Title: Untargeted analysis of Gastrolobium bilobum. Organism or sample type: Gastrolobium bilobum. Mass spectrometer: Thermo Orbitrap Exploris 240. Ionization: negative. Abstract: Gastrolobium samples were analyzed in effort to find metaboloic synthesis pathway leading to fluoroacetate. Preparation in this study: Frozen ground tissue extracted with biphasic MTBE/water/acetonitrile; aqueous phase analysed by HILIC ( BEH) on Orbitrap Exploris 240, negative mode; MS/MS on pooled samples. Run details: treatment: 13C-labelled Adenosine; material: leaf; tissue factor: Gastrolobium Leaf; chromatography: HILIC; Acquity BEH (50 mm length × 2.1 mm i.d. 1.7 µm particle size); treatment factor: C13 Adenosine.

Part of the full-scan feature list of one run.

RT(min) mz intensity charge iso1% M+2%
1.91 313.114 1.2e5 - - -
1.91 112.980 9.6e4 - - -
1.91 452.016 9.0e4 - - -
1.91 520.004 8.9e4 - - -
1.91 334.076 2.0e5 - - -
1.91 230.970 1.2e5 - - -
1.91 84.991 7.5e4 - - -
1.91 442.894 7.3e4 - - -
1.91 395.893 5.2e4 - - -
1.91 536.884 1.5e5 - - -
1.91 530.866 9.5e4 - - -
1.91 188.888 8.2e4 - - -
1.91 184.890 7.3e4 - - -
1.91 195.051 7.0e4 - - -
1.91 468.897 1.8e5 - - -
1.91 289.957 8.0e4 - - -
1.91 604.871 7.7e4 - - -
1.92 588.898 4.5e5 1 12 -
1.92 182.978 6.8e4 - - -
1.92 792.860 6.3e4 - - -
1.92 187.889 6.1e4 - - -
1.92 79.018 5.2e4 - - -
1.92 656.885 3.0e5 1 13 -
1.92 690.879 1.9e5 - - -
1.92 724.872 1.5e5 - - -
1.92 758.865 1.3e5 - - -
1.92 346.126 1.1e5 - - -
1.92 622.891 7.3e4 - - -
1.92 89.024 6.1e5 - - -
1.92 453.926 9.3e4 - - -
1.93 113.989 3.3e5 - - -
1.93 249.964 1.0e5 - - -
1.93 119.035 4.4e5 - - -
1.93 146.046 1.2e5 - - -
1.93 268.094 7.7e4 - - -
1.93 227.060 6.8e4 - - -
1.93 397.075 6.1e4 - - -
1.93 255.072 8.5e4 - - -
1.93 231.135 8.2e4 - - -
1.93 318.952 5.8e4 - - -
1.94 209.067 3.9e5 1 17 -
1.94 131.035 2.0e5 - - -
1.94 114.990 1.3e5 - - -
1.94 196.023 1.2e5 - - -
1.94 71.014 9.7e4 - - -
1.94 309.113 8.1e4 - - -
1.94 227.055 7.8e4 - - -
1.94 195.033 7.0e4 - - -
1.94 740.414 6.7e4 - - -
1.94 280.140 5.0e4 - - -
1.94 163.061 6.1e5 1 11 -
1.94 227.077 5.3e5 - - -
1.94 329.088 1.5e5 - - -
1.94 187.109 1.4e5 - - -
1.94 275.038 1.4e5 - - -
1.94 143.035 1.3e5 - - -
1.94 521.914 7.2e4 - - -
1.94 300.974 6.6e4 - - -
1.94 305.018 6.6e4 - - -
1.94 323.060 5.4e4 - - -
1.94 439.107 5.1e4 - - -
1.94 232.987 5.0e4 - - -
1.94 93.008 4.5e5 - - -
1.94 161.046 2.7e5 - - -
1.94 175.025 2.7e5 - - -
1.94 343.125 2.4e5 1 20 -
1.94 101.024 2.2e5 - - -
1.94 293.049 1.7e5 - - -
1.94 299.099 1.2e5 - - -
1.94 59.014 1.1e5 - - -
1.94 297.119 8.3e4 - - -
1.94 412.146 5.7e4 - - -
1.94 182.066 5.4e4 - - -
1.94 371.119 2.3e5 - - -
1.94 128.035 1.9e5 - - -
1.94 325.114 1.1e5 - - -
1.94 706.420 6.4e4 - - -
1.94 228.071 5.6e4 - - -
1.94 172.062 5.4e4 - - -
1.94 774.406 5.0e4 - - -
1.95 97.012 9.2e4 - - -
1.95 212.054 5.5e4 - - -
1.95 436.949 5.2e4 - - -
1.95 368.962 5.1e4 - - -
1.95 144.067 1.0e5 - - -
1.95 265.104 5.0e4 - - -
1.95 229.048 1.7e5 - - -
1.95 307.065 1.5e5 - - -
1.95 217.119 1.0e5 - - -
1.95 292.997 5.5e4 - - -
1.95 231.047 7.1e4 - - -
1.95 184.984 5.2e4 - - -
1.96 98.907 1.1e5 - - -
1.96 230.998 6.5e4 - - -
1.96 184.993 5.8e4 - - -
1.96 155.874 1.4e5 - - -
1.96 462.878 1.0e5 - - -
1.96 182.978 7.1e4 - - -
1.96 100.905 5.3e4 - - -
1.96 144.923 4.3e5 - - -
1.96 100.934 4.0e5 - - -
1.96 329.109 1.1e5 - - -
1.96 166.994 6.9e4 - - -
1.97 173.926 3.2e5 - - -
1.97 194.906 6.0e4 - - -
1.97 142.897 5.8e4 - - -
1.97 101.934 5.4e4 - - -
1.97 343.125 1.8e5 - - -
1.97 138.860 8.0e4 - - -
1.97 530.866 6.8e4 - - -
1.97 411.112 5.6e4 - - -
1.97 503.882 5.5e4 - - -
1.97 116.929 1.2e5 - - -
1.97 98.907 1.1e5 - - -
1.97 145.924 7.1e4 - - -
1.97 129.936 1.3e5 - - -
1.98 278.099 1.4e5 - - -
1.98 258.146 6.1e4 - - -
1.98 295.090 5.1e4 - - -
1.98 337.078 1.7e5 - - -
1.98 455.102 1.5e5 - - -
1.98 377.086 7.9e4 - - -
1.98 211.082 1.5e5 - - -
1.98 341.109 9.9e4 - - -
1.98 404.104 7.3e4 - - -
1.99 189.997 1.2e5 - - -
1.99 258.926 1.0e5 - - -
1.99 357.104 8.4e4 - - -
1.99 194.075 8.2e4 - - -
1.99 189.041 7.3e4 - - -
1.99 238.932 5.9e4 - - -
1.99 371.120 5.3e4 - - -
1.99 187.036 4.9e4 - - -
1.99 343.969 4.9e4 - - -
1.99 163.061 5.8e5 1 7 -
1.99 274.974 5.0e5 - - -
1.99 229.937 4.4e5 - - -
1.99 129.976 3.1e5 - - -
1.99 191.056 3.0e5 - - -
1.99 217.119 2.4e5 - - -
1.99 233.930 2.2e5 - - -
1.99 130.051 1.8e5 - - -
1.99 261.925 1.4e5 - - -
1.99 173.007 1.2e5 - - -
1.99 99.009 1.1e5 - - -
1.99 218.964 1.1e5 - - -
1.99 207.051 1.0e5 - - -
1.99 198.038 1.0e5 - - -
1.99 259.925 9.2e4 - - -
1.99 237.025 9.1e4 - - -
1.99 188.942 8.2e4 - - -
1.99 195.033 8.1e4 - - -
1.99 233.971 7.9e4 - - -
1.99 181.072 7.4e4 - - -
1.99 255.927 7.1e4 - - -
1.99 226.996 6.9e4 - - -
1.99 305.013 6.6e4 - - -
1.99 157.012 5.9e4 - - -
1.99 187.109 5.4e4 - - -
1.99 313.079 5.1e4 - - -
1.99 260.926 5.0e4 - - -
1.99 144.030 2.5e5 - - -
1.99 217.033 1.7e5 - - -
1.99 212.018 1.1e5 - - -
1.99 172.958 9.2e4 - - -
1.99 142.982 8.7e4 - - -
1.99 263.928 5.3e4 - - -
1.99 374.907 5.5e4 - - -
2.00 227.058 7.1e4 - - -
2.00 307.067 1.6e5 - - -
2.00 326.903 2.5e5 - - -
2.00 394.891 3.4e5 1 11 -
2.00 224.803 8.3e4 - - -
2.00 157.872 7.8e4 - - -
2.00 180.900 5.4e4 - - -
2.00 530.865 5.2e4 - - -
2.01 136.863 4.4e5 - - -
2.01 138.860 8.1e4 - - -
2.01 226.801 5.3e4 - - -
2.01 210.008 6.4e4 - - -
2.01 100.905 4.9e4 - - -
2.01 319.080 9.2e4 - - -
2.02 311.006 6.4e5 1 7 5
2.02 378.993 6.5e4 - - -
2.02 302.073 4.1e5 - - -
2.02 275.054 3.7e5 - - -
2.02 118.051 3.7e5 - - -
2.02 353.070 3.6e5 - - -
2.02 397.097 2.2e5 1 17 -
2.02 285.083 1.7e5 - - -
2.02 346.099 1.5e5 - - -
2.02 277.053 1.2e5 - - -
2.02 403.067 6.5e4 - - -
2.02 327.996 6.1e4 - - -
2.02 89.024 6.5e5 - - -
2.02 283.103 1.7e5 - - -
2.02 389.130 1.0e5 - - -
2.02 345.104 9.9e4 - - -
2.02 174.077 6.4e4 - - -
2.02 131.035 5.1e4 - - -
